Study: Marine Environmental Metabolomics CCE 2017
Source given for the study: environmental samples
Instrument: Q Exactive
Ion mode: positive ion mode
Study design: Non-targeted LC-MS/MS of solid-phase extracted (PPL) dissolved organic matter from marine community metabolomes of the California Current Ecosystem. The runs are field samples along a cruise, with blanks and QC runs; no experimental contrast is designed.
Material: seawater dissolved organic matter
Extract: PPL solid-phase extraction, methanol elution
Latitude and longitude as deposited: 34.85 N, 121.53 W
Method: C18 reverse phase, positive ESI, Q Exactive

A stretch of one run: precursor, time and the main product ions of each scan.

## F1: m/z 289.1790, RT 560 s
m/z (Th)	RelativeIntensity
289.1789	1.00
271.1692	0.31
151.0756	0.23
229.1588	0.16
159.1169	0.16
187.1111	0.15
109.0651	0.13
145.1012	0.13
243.1744	0.13
161.0962	0.12
95.0856	0.12
109.1011	0.12
189.1272	0.11
225.1641	0.11
107.0858	0.10
271.1334	0.10
185.1326	0.10
201.1276	0.10
149.0963	0.10
93.0699	0.10
147.1170	0.10
213.1273	0.09

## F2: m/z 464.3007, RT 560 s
m/z (Th)	RelativeIntensity
109.1012	1.00
135.1169	0.85
121.1012	0.67
151.1118	0.67
428.2797	0.67
107.0855	0.54
106.0499	0.54
159.1170	0.52
446.2904	0.51
185.1326	0.45
171.1169	0.44
147.1169	0.39
173.1326	0.37
145.1013	0.34
133.1012	0.34
95.0855	0.33
241.1951	0.33
214.1439	0.30
346.2380	0.29
161.1326	0.27
135.0805	0.25
119.0856	0.24

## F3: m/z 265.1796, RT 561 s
m/z (Th)	RelativeIntensity
247.1693	1.00
219.1746	0.53
229.1589	0.53
201.1639	0.21
189.1275	0.18
145.1013	0.18
159.1169	0.18
211.1481	0.17
179.1066	0.15
178.0990	0.14
149.0962	0.13
163.1119	0.13
191.1068	0.12
265.1807	0.10
177.0912	0.10
119.0855	0.10
133.1013	0.10
187.1118	0.09
107.0856	0.09
173.0963	0.09
161.0962	0.08
173.1328	0.08

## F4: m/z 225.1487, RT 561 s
m/z (Th)	RelativeIntensity
225.1484	1.00
109.1013	0.48
123.1169	0.42
207.1381	0.39
121.1012	0.38
149.1326	0.21
95.0856	0.21
123.0804	0.17
149.0963	0.17
107.0855	0.16
85.0287	0.16
81.0700	0.14
179.1434	0.14
99.0441	0.13
139.1118	0.13
165.1278	0.12
83.0492	0.12
147.1169	0.11
119.0856	0.11
207.1742	0.10
93.0701	0.10
151.0755	0.10

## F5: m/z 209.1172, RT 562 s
m/z (Th)	RelativeIntensity
149.0963	1.00
153.1275	0.29
209.1171	0.23
163.1119	0.22
107.0856	0.20
95.0856	0.17
135.1170	0.16
125.0963	0.15
109.1013	0.15
93.0701	0.13
84.9598	0.12
121.1013	0.12
149.1326	0.10
153.0912	0.09
83.0857	0.08
191.1432	0.07
135.0811	0.06
111.0808	0.06
85.1012	0.06
99.0439	0.06
81.0702	0.05
145.1010	0.05

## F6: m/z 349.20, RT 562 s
m/z (Th)	RelativeIntensity
189.1274	1.00
349.2013	0.75
289.1795	0.59
331.1898	0.26
133.1014	0.25
107.0856	0.25
145.1015	0.21
93.0699	0.20
95.0860	0.20
313.1795	0.19
171.1171	0.18
231.1382	0.18
81.0701	0.17
113.0599	0.17
119.0858	0.17
271.1699	0.16
159.1171	0.16
151.0759	0.16
147.1169	0.16
157.1015	0.15
135.0804	0.15
213.1273	0.15

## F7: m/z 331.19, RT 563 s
m/z (Th)	RelativeIntensity
331.1887	1.00
313.1793	0.20
285.1844	0.14
271.1691	0.11
145.1011	0.10
107.0854	0.09
133.1012	0.09
295.1684	0.08
119.0856	0.08
193.0862	0.08
151.0754	0.08
95.0856	0.08
267.1745	0.08
109.1012	0.07
105.0700	0.07
98.9842	0.06
95.0491	0.06
157.1010	0.06
171.1171	0.06
229.1226	0.06
135.0805	0.06
187.1122	0.06

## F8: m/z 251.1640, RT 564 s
m/z (Th)	RelativeIntensity
233.1538	1.00
109.1013	0.56
251.1636	0.24
151.0754	0.20
123.1169	0.18
95.0856	0.17
177.0908	0.16
105.0700	0.16
133.1012	0.16
215.1436	0.16
119.0857	0.15
187.1483	0.15
121.1012	0.13
107.0856	0.12
81.0700	0.12
165.0907	0.11
189.1632	0.10
191.1432	0.10
191.1060	0.10
205.1585	0.10
145.1012	0.10
131.0855	0.10

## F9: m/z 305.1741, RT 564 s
m/z (Th)	RelativeIntensity
305.1749	1.00
287.1646	0.20
245.1529	0.16
151.0758	0.13
287.2010	0.11
109.0650	0.11
159.1171	0.11
107.0855	0.10
227.1435	0.10
133.1013	0.09
121.1014	0.09
203.1063	0.09
249.1125	0.09
161.0962	0.09
119.0856	0.08
109.1017	0.08
259.1706	0.08
231.1022	0.08
95.0856	0.08
147.0808	0.08
269.1544	0.08
145.1017	0.07

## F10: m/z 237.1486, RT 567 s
m/z (Th)	RelativeIntensity
161.1326	1.00
205.1225	0.90
159.1170	0.88
219.1382	0.87
191.1431	0.23
131.0856	0.19
119.0856	0.19
133.1013	0.18
187.1119	0.17
237.1485	0.16
177.1275	0.15
121.1012	0.12
135.1169	0.12
105.0699	0.09
107.0855	0.08
177.0913	0.07
204.1147	0.07
149.0962	0.07
190.0989	0.06
163.1118	0.06
144.0934	0.06
149.1326	0.05

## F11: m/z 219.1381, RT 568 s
m/z (Th)	RelativeIntensity
219.1382	1.00
204.1147	0.12
159.1170	0.10
177.0911	0.10
187.1119	0.10
190.0989	0.07
191.1432	0.05
189.0910	0.03
188.1196	0.03
151.0755	0.02
172.0882	0.02
191.1067	0.02
149.0963	0.02
175.0754	0.02
131.0855	0.01
159.0810	0.01
163.0754	0.01
81.0701	0.01
135.0803	0.01
176.0838	0.01
162.0679	0.01
173.0964	0.01

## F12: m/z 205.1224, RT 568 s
m/z (Th)	RelativeIntensity
205.1225	1.00
159.1170	0.93
131.0856	0.45
187.1119	0.12
119.0856	0.10
149.0963	0.10
113.9638	0.09
161.1326	0.08
177.1275	0.07
105.0700	0.07
144.0935	0.07
133.1014	0.06
132.0935	0.06
131.9743	0.05
117.0698	0.05
145.1012	0.05
121.1012	0.04
107.0857	0.04

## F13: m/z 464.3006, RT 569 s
m/z (Th)	RelativeIntensity
109.1012	1.00
135.1168	0.89
428.2796	0.84
121.1012	0.71
151.1118	0.71
446.2900	0.69
106.0499	0.57
159.1169	0.54
107.0855	0.53
185.1325	0.53
171.1169	0.49
147.1168	0.41
241.1951	0.38
173.1325	0.37
133.1012	0.37
214.1437	0.35
145.1012	0.34
346.2379	0.33
95.0855	0.32
135.0805	0.26
161.1325	0.26
119.0855	0.25

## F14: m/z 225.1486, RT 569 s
m/z (Th)	RelativeIntensity
207.1381	1.00
225.1481	0.27
107.0856	0.27
123.0805	0.26
121.1013	0.22
147.1169	0.21
165.1275	0.20
99.0441	0.18
149.0962	0.18
125.0962	0.16
189.1276	0.15
163.1120	0.14
119.0857	0.13
95.0856	0.11
123.1171	0.10
81.0702	0.09
109.1012	0.09
137.0963	0.09
161.1326	0.08
105.0700	0.08
83.0492	0.07
109.0649	0.07

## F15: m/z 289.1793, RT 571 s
m/z (Th)	RelativeIntensity
151.0755	1.00
289.1788	0.94
231.1383	0.73
175.0754	0.58
271.1690	0.25
171.1171	0.24
119.0855	0.17
107.0857	0.15
187.1125	0.15
137.0961	0.14
133.1016	0.14
121.1009	0.14
147.1165	0.13
81.0700	0.13
229.1593	0.13
109.0649	0.12
109.1013	0.11
159.1167	0.11
205.1222	0.11
243.1743	0.10
145.1014	0.10
95.0856	0.10

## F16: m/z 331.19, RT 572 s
m/z (Th)	RelativeIntensity
331.1884	1.00
151.0753	0.24
313.1807	0.16
207.1382	0.13
285.1842	0.10
123.0804	0.09
119.0854	0.09
95.0855	0.09
271.1690	0.09
157.1016	0.08
267.1750	0.08
105.0698	0.08
107.0857	0.08
109.0648	0.08
109.1010	0.07
189.1273	0.07
93.0698	0.07
159.1169	0.07
185.1327	0.07
131.0856	0.07
145.1011	0.07
151.1119	0.07

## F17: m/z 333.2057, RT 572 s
m/z (Th)	RelativeIntensity
333.2056	1.00
315.1955	0.45
107.0855	0.23
165.1275	0.21
109.1014	0.20
297.1849	0.20
119.0857	0.19
207.1379	0.17
95.0491	0.16
113.0597	0.16
287.1994	0.16
95.0857	0.15
151.0758	0.15
159.1170	0.15
157.1013	0.15
93.0701	0.15
145.1010	0.14
121.1010	0.14
105.0700	0.13
133.1010	0.13
109.0652	0.13
81.0699	0.13

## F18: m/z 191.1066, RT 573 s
m/z (Th)	RelativeIntensity
191.1067	1.00
162.0677	0.10
163.1118	0.08
107.0856	0.07
145.1012	0.04
135.0804	0.04
159.1170	0.04
93.0699	0.03
121.1014	0.03
134.0725	0.03
131.0857	0.03
105.0699	0.03
133.1009	0.02
91.0542	0.02
119.0858	0.02
135.1169	0.02
121.0648	0.02
173.0961	0.02
173.1326	0.02
117.0699	0.02
81.0700	0.01
133.0646	0.01

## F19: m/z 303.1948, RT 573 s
m/z (Th)	RelativeIntensity
303.1947	1.00
285.1846	0.24
151.0754	0.19
107.0856	0.16
123.0804	0.14
119.0855	0.13
95.0856	0.12
121.1015	0.12
109.1013	0.11
257.1897	0.11
145.1012	0.11
159.1170	0.11
243.1378	0.10
207.1387	0.10
93.0700	0.10
135.0805	0.09
105.0701	0.09
201.1272	0.09
133.1013	0.09
135.1170	0.09
157.1014	0.08
285.1485	0.08

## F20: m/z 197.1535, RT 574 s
m/z (Th)	RelativeIntensity
141.0911	1.00
123.0805	0.85
95.0856	0.72
155.1432	0.61
137.1326	0.59
197.1539	0.30
83.0857	0.23
81.0701	0.19
99.0805	0.13
179.1067	0.11
151.1487	0.10
109.1013	0.08
113.9637	0.07
135.1169	0.06
169.1588	0.05
131.9744	0.05
97.1013	0.04

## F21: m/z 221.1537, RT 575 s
m/z (Th)	RelativeIntensity
221.1539	1.00
161.1327	0.31
133.1013	0.10
151.0755	0.06
119.0856	0.05
179.1433	0.04
203.1432	0.03
175.1483	0.02
121.1012	0.02
105.0699	0.02
85.0285	0.02
135.1169	0.02
163.1119	0.02
165.0912	0.02
145.1013	0.02
95.0855	0.02
185.1327	0.02
123.0806	0.02
107.0856	0.02
147.1169	0.02
175.1124	0.01
109.0650	0.01

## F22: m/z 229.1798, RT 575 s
m/z (Th)	RelativeIntensity
197.1537	1.00
155.1431	0.99
141.0911	0.77
137.1326	0.35
123.0805	0.34
95.0856	0.30
169.1589	0.23
81.0701	0.12
83.0858	0.09
151.1485	0.08
183.1168	0.07
159.1175	0.07
109.1015	0.06
211.1483	0.05

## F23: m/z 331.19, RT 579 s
m/z (Th)	RelativeIntensity
331.1887	1.00
313.1795	0.19
107.0855	0.15
271.1690	0.14
296.1724	0.13
95.0855	0.12
285.1849	0.12
119.0854	0.11
81.0701	0.11
105.0703	0.10
131.0856	0.10
171.1177	0.10
109.1011	0.10
133.1010	0.09
145.1013	0.09
93.0699	0.09
295.1694	0.08
143.0860	0.08
159.1172	0.08
157.1016	0.08
91.0544	0.07
151.0754	0.07

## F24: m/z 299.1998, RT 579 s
m/z (Th)	RelativeIntensity
299.1996	1.00
81.0701	0.40
239.1795	0.28
129.0699	0.26
143.0856	0.24
95.0856	0.20
183.1167	0.18
169.1012	0.18
171.1169	0.18
281.1895	0.18
117.0699	0.17
157.1014	0.17
91.0542	0.16
185.1325	0.16
263.1791	0.14
159.1168	0.14
197.1327	0.13
155.0860	0.13
145.1013	0.13
105.0698	0.12
133.1013	0.12
109.1014	0.12

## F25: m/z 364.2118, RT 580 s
m/z (Th)	RelativeIntensity
205.1223	1.00
165.0547	0.95
305.1744	0.80
107.0857	0.59
203.1065	0.52
347.1851	0.44
223.0971	0.41
125.0961	0.38
245.1537	0.37
287.1636	0.36
183.0653	0.30
163.1120	0.29
187.1123	0.28
231.1019	0.28
323.1625	0.24
121.1012	0.22
229.1229	0.21
167.1070	0.19
263.1649	0.18
269.1529	0.15
123.0440	0.10
159.1175	0.10

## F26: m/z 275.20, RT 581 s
m/z (Th)	RelativeIntensity
275.2005	1.00
95.0857	0.58
121.1012	0.48
133.1013	0.45
137.0961	0.43
257.1885	0.34
161.0963	0.33
119.0859	0.33
257.1537	0.30
173.1328	0.28
105.0699	0.27
217.1592	0.26
93.0700	0.24
215.1436	0.22
201.1274	0.22
109.1012	0.22
151.0755	0.21
147.1167	0.21
107.0857	0.20
109.0648	0.20
81.0700	0.20
145.1015	0.19

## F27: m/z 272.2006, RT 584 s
m/z (Th)	RelativeIntensity
272.2008	1.00
214.1593	0.32
174.1279	0.21
199.1357	0.13
215.1673	0.07
200.1434	0.01

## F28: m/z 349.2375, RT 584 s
m/z (Th)	RelativeIntensity
215.1797	1.00
257.1903	0.96
349.2381	0.61
239.1797	0.58
229.1954	0.49
145.1014	0.46
173.1328	0.46
119.0857	0.38
133.1014	0.37
159.1173	0.36
93.0700	0.35
233.1175	0.34
95.0858	0.33
131.0857	0.32
81.0701	0.28
121.1011	0.28
175.1484	0.28
135.1172	0.27
147.1169	0.26
105.0702	0.26
213.1641	0.26
183.1173	0.24

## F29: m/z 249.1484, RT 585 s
m/z (Th)	RelativeIntensity
231.1382	1.00
249.1485	0.92
179.0704	0.38
121.1013	0.17
175.0756	0.09
189.1274	0.09
113.0235	0.08
95.0856	0.08
193.0860	0.07
213.1276	0.07
203.1435	0.07
81.0700	0.07
123.0805	0.05
119.0859	0.05
137.1330	0.05
161.1324	0.05
133.1015	0.05
93.0698	0.05
147.0802	0.04
145.1013	0.04
185.1331	0.04
151.0759	0.04

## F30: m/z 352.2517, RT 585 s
m/z (Th)	RelativeIntensity
334.2411	1.00
124.0065	0.66
352.2535	0.29
95.0855	0.17
81.0701	0.15
252.2687	0.14
109.1012	0.12
105.9959	0.10
83.0856	0.06
123.1170	0.05
97.1012	0.05
317.2112	0.05
121.1013	0.04

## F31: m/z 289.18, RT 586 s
m/z (Th)	RelativeIntensity
289.1797	1.00
271.1696	0.33
231.1382	0.21
171.1172	0.16
189.1274	0.14
185.1327	0.14
229.1584	0.13
173.0961	0.13
109.0650	0.11
187.1123	0.10
107.0855	0.10
119.0853	0.10
157.1016	0.09
211.1478	0.09
243.1757	0.09
169.1007	0.09
159.1175	0.09
187.1481	0.09
145.1013	0.09
109.1011	0.08
81.0701	0.08
133.1012	0.08

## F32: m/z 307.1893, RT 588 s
m/z (Th)	RelativeIntensity
307.1883	1.00
155.1068	0.28
261.1849	0.24
113.0961	0.16
289.1801	0.15
95.0856	0.12
97.0649	0.08
107.0857	0.06
159.1171	0.06
145.1012	0.06
249.1493	0.06
205.1225	0.05
85.0649	0.05
271.1693	0.05
185.1327	0.05
119.0856	0.05
109.1015	0.05
121.1011	0.05
105.0701	0.05
109.0652	0.05
81.0701	0.05
93.0698	0.05

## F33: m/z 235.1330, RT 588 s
m/z (Th)	RelativeIntensity
179.0705	1.00
235.1333	0.30
217.1228	0.10
175.1116	0.08
119.0858	0.06
133.1010	0.05
189.1279	0.05
175.1487	0.05
217.1582	0.05
109.0652	0.04
105.0701	0.04
107.0858	0.04
133.0645	0.04

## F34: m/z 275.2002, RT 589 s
m/z (Th)	RelativeIntensity
275.2002	1.00
257.1903	0.58
217.1593	0.48
163.1118	0.35
119.0856	0.31
187.1113	0.28
133.1017	0.27
107.0855	0.26
159.1171	0.24
215.1438	0.23
105.0700	0.22
145.1013	0.22
199.1491	0.22
147.1169	0.22
95.0855	0.22
257.1518	0.22
177.1279	0.21
201.1275	0.19
81.0700	0.18
121.1012	0.18
215.1801	0.18
109.1013	0.17

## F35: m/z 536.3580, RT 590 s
m/z (Th)	RelativeIntensity
104.1071	1.00
536.3599	0.74
132.1020	0.23
178.1077	0.06

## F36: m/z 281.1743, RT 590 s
m/z (Th)	RelativeIntensity
263.1643	1.00
281.1747	0.86
193.0862	0.25
179.0707	0.20
235.1698	0.19
199.1486	0.12
161.0964	0.10
133.1016	0.10
119.0856	0.09
217.1591	0.09
107.0858	0.09
135.1171	0.09
157.1017	0.08
245.1535	0.07
93.0700	0.07
81.0701	0.07
207.1020	0.07
219.1387	0.06
95.0857	0.06
175.1481	0.06
165.0913	0.06
135.0808	0.06

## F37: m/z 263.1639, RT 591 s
m/z (Th)	RelativeIntensity
263.1642	1.00
161.0962	0.31
245.1539	0.30
119.0856	0.23
203.1435	0.22
107.0858	0.18
105.0700	0.17
133.0650	0.17
109.0650	0.17
133.1015	0.16
109.1015	0.16
175.1121	0.15
123.0807	0.15
159.1170	0.14
95.0858	0.14
217.1593	0.13
135.0809	0.12
179.1067	0.12
121.1016	0.12
171.1171	0.12
143.0857	0.12
161.1325	0.11

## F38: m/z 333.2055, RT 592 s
m/z (Th)	RelativeIntensity
333.2059	1.00
315.1958	0.33
107.0855	0.20
287.2007	0.19
297.1848	0.19
119.0857	0.18
95.0856	0.16
133.1014	0.16
303.1959	0.15
109.1013	0.15
105.0701	0.15
159.1171	0.14
145.1009	0.14
81.0703	0.13
93.0700	0.13
95.0491	0.13
147.1170	0.13
109.0651	0.12
269.1903	0.11
135.0807	0.11
173.1328	0.11
121.1017	0.11

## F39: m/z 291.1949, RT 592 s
m/z (Th)	RelativeIntensity
191.1434	1.00
291.1947	0.68
273.1850	0.26
135.0807	0.21
109.0651	0.16
107.0857	0.15
123.0808	0.14
249.1854	0.13
173.1326	0.12
149.0965	0.11
121.1013	0.11
109.1010	0.11
105.0700	0.10
233.1545	0.09
131.0856	0.09
119.0859	0.09
95.0855	0.09
147.1171	0.09
145.1012	0.09
175.1121	0.09
125.0965	0.09
231.1743	0.08

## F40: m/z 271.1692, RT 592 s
m/z (Th)	RelativeIntensity
271.1691	1.00
173.0964	0.30
171.1171	0.30
185.1330	0.25
83.0494	0.22
161.0963	0.18
183.1169	0.17
253.1595	0.17
187.1119	0.15
211.1484	0.14
155.0108	0.10
169.1015	0.10
159.1168	0.09
225.1635	0.09
145.1011	0.08
211.1111	0.08
235.1487	0.08
213.1270	0.07
107.0853	0.07
157.1017	0.07
109.1013	0.07
95.0855	0.06

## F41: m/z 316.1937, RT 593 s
m/z (Th)	RelativeIntensity
215.1105	1.00
169.1048	0.97
232.1370	0.55
186.1315	0.27
270.1885	0.13
316.1962	0.09
127.0578	0.08
135.1172	0.08
150.0632	0.08
157.1047	0.07
149.0602	0.07
102.0913	0.05
113.0418	0.05
187.1153	0.05
181.1227	0.04
93.0700	0.04

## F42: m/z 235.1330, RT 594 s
m/z (Th)	RelativeIntensity
235.1330	1.00
175.1120	0.82
133.1012	0.13
189.1277	0.11
119.0857	0.10
107.0857	0.10
149.0964	0.08
105.0701	0.07
147.1171	0.07
217.1230	0.06
157.1014	0.06
151.1119	0.05
175.1461	0.05
161.0960	0.05
99.0441	0.05
189.1636	0.05
171.1171	0.05
93.0699	0.04
147.0805	0.04
217.1588	0.04
179.1070	0.04
79.0545	0.04

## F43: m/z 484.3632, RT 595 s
m/z (Th)	RelativeIntensity
170.1178	1.00
172.1335	0.54
154.1228	0.42
279.2317	0.39
169.1226	0.19
466.3557	0.16
109.1014	0.15
128.1436	0.14
107.0855	0.13
484.3684	0.12
324.2167	0.11
127.1117	0.10
297.2428	0.09
81.0703	0.09
125.0967	0.08
188.1275	0.08
153.0912	0.07
95.0856	0.07
124.1123	0.07
142.1228	0.06
306.2070	0.06
123.1171	0.06

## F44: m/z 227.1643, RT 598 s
m/z (Th)	RelativeIntensity
227.1647	1.00
135.1170	0.91
209.1537	0.66
121.1013	0.62
127.0755	0.57
107.0857	0.56
173.1328	0.52
191.1433	0.52
147.1170	0.38
133.1014	0.34
83.0494	0.31
149.1329	0.29
153.1276	0.28
125.0963	0.27
99.0805	0.25
93.0700	0.25
95.0856	0.25
109.1012	0.24
151.1120	0.24
123.1169	0.24
90.9768	0.23
81.0701	0.22

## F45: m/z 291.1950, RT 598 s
m/z (Th)	RelativeIntensity
191.1433	1.00
291.1955	0.29
231.1384	0.15
135.0806	0.11
151.0757	0.11
273.1849	0.07
123.0805	0.06
233.1541	0.06
109.0651	0.05
121.1012	0.04
137.0600	0.04
107.0858	0.04

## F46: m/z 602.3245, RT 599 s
m/z (Th)	RelativeIntensity
208.0892	1.00
602.3246	0.96
584.3144	0.41
97.0649	0.29
296.1415	0.19
80.0497	0.16
566.2999	0.13
359.2215	0.12
155.0853	0.11
133.0888	0.11
132.0806	0.10
129.0699	0.08
168.1019	0.08
82.0653	0.08

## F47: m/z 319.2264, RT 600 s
m/z (Th)	RelativeIntensity
319.2263	1.00
301.2163	0.76
191.1433	0.39
121.1013	0.38
301.1797	0.32
107.0856	0.30
133.1014	0.28
95.0857	0.26
119.0857	0.25
109.1013	0.24
93.0699	0.23
81.0701	0.23
105.0702	0.23
145.1012	0.22
173.1324	0.22
185.1326	0.22
135.0808	0.19
283.2044	0.19
109.0651	0.19
149.0964	0.18
159.1176	0.17
137.0963	0.17

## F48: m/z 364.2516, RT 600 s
m/z (Th)	RelativeIntensity
346.2419	1.00
264.2684	0.63
323.1623	0.11
107.0855	0.10
95.0856	0.09
109.1014	0.09
329.2102	0.09
93.0703	0.08
150.0219	0.08
81.0702	0.07
83.0858	0.07
82.0655	0.07
232.1411	0.06
176.1521	0.06
123.1166	0.06
147.1169	0.06
347.2240	0.06
178.1323	0.05
119.0848	0.05
145.1022	0.05
109.0647	0.05
181.1247	0.05

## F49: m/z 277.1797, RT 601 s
m/z (Th)	RelativeIntensity
165.0550	1.00
147.0443	0.70
221.1177	0.50
203.1069	0.22
259.1697	0.06
277.1795	0.05

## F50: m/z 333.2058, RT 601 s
m/z (Th)	RelativeIntensity
333.2057	1.00
273.1851	0.38
315.1952	0.24
275.1643	0.21
175.0754	0.19
81.0702	0.14
109.1013	0.13
107.0857	0.10
121.1014	0.10
109.0651	0.10
105.0698	0.09
95.0854	0.09
145.1012	0.08
297.1846	0.08
191.1431	0.07
159.1174	0.07
119.0854	0.07
131.0855	0.07
287.2000	0.06
93.0698	0.06
217.1221	0.06
157.1012	0.06

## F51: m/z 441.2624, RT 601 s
m/z (Th)	RelativeIntensity
441.2680	1.00
109.1014	0.28
95.0856	0.27
81.0703	0.26
119.0855	0.23
121.1015	0.22
159.1167	0.17
93.0700	0.17
145.1014	0.16
147.1177	0.15
135.1165	0.14
157.1019	0.14
133.1022	0.14
105.0701	0.14
173.1331	0.13
107.0858	0.13
187.1120	0.13
109.0649	0.12
173.0967	0.08
123.0807	0.08
423.3287	0.08
183.1174	0.07

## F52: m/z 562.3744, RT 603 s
m/z (Th)	RelativeIntensity
104.1071	1.00
562.3749	0.66
132.1021	0.22
178.1077	0.05
86.0966	0.05

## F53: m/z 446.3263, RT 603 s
m/z (Th)	RelativeIntensity
98.0965	1.00
446.3268	0.63
428.3164	0.36
210.1492	0.25
228.1597	0.15
410.3062	0.10

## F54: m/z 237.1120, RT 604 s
m/z (Th)	RelativeIntensity
209.1175	1.00
237.1118	0.87
181.0497	0.56
153.0549	0.40
111.0443	0.31
177.1273	0.26
191.1070	0.25
107.0857	0.18
219.1016	0.18
95.0858	0.18
195.1022	0.16
125.0601	0.14
109.1014	0.13
121.1015	0.13
111.0806	0.13
81.0703	0.13
159.1171	0.13
181.1229	0.12
93.0700	0.11
163.0393	0.11
219.1388	0.11
135.0805	0.11

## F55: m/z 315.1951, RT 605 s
m/z (Th)	RelativeIntensity
315.1935	1.00
297.1850	0.19
121.1011	0.13
81.0701	0.11
135.0806	0.11
119.0858	0.11
133.1012	0.10
109.1014	0.09
105.0700	0.09
145.1012	0.09
95.0494	0.09
171.1167	0.08
107.0857	0.08
95.0856	0.08
149.0598	0.07
269.1898	0.07
147.1165	0.06
93.0701	0.06
159.1174	0.06
131.0857	0.06
143.0860	0.06
157.1006	0.05

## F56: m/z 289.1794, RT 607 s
m/z (Th)	RelativeIntensity
289.1792	1.00
107.0857	0.24
271.1694	0.22
231.1383	0.18
189.1282	0.18
109.0652	0.17
109.1017	0.16
229.1594	0.15
247.1691	0.14
151.0756	0.14
121.1012	0.14
187.1122	0.14
135.0804	0.13
119.0857	0.13
173.1326	0.13
105.0701	0.12
213.1280	0.12
81.0701	0.12
243.1743	0.12
95.0857	0.11
271.2050	0.10
149.0598	0.10

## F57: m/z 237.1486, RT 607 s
m/z (Th)	RelativeIntensity
177.1277	1.00
237.1487	0.61
191.1433	0.25
135.0806	0.23
101.0235	0.09
219.1385	0.09
181.0861	0.09
107.0856	0.08
95.0857	0.07
159.1169	0.07
135.1167	0.06
121.1012	0.06
137.1325	0.05
81.0701	0.05
173.1334	0.04
93.0699	0.04

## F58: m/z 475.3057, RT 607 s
m/z (Th)	RelativeIntensity
255.1747	1.00
343.1911	0.78
123.1170	0.74
121.1014	0.73
81.0703	0.54
109.1013	0.54
95.0858	0.51
325.1794	0.49
429.2975	0.42
273.1842	0.42
107.0855	0.39
149.1328	0.39
369.2787	0.39
439.2847	0.38
93.0701	0.34
135.1172	0.34
105.0702	0.32
119.0856	0.32
363.1723	0.30
227.1795	0.27
133.1013	0.26
159.1176	0.23

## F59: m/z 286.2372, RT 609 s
m/z (Th)	RelativeIntensity
156.1022	1.00
128.1072	0.48
174.1129	0.16

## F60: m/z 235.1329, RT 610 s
m/z (Th)	RelativeIntensity
217.1228	1.00
235.1332	0.76
179.1066	0.24
133.1014	0.21
147.1173	0.20
119.0855	0.19
175.1120	0.19
95.0857	0.17
175.1481	0.17
179.0711	0.16
189.1640	0.16
105.0699	0.15
175.0756	0.15
217.1590	0.15
109.1013	0.12
107.0855	0.12
93.0698	0.12
135.1168	0.11
121.1010	0.10
81.0701	0.09
165.1280	0.07
161.0967	0.05
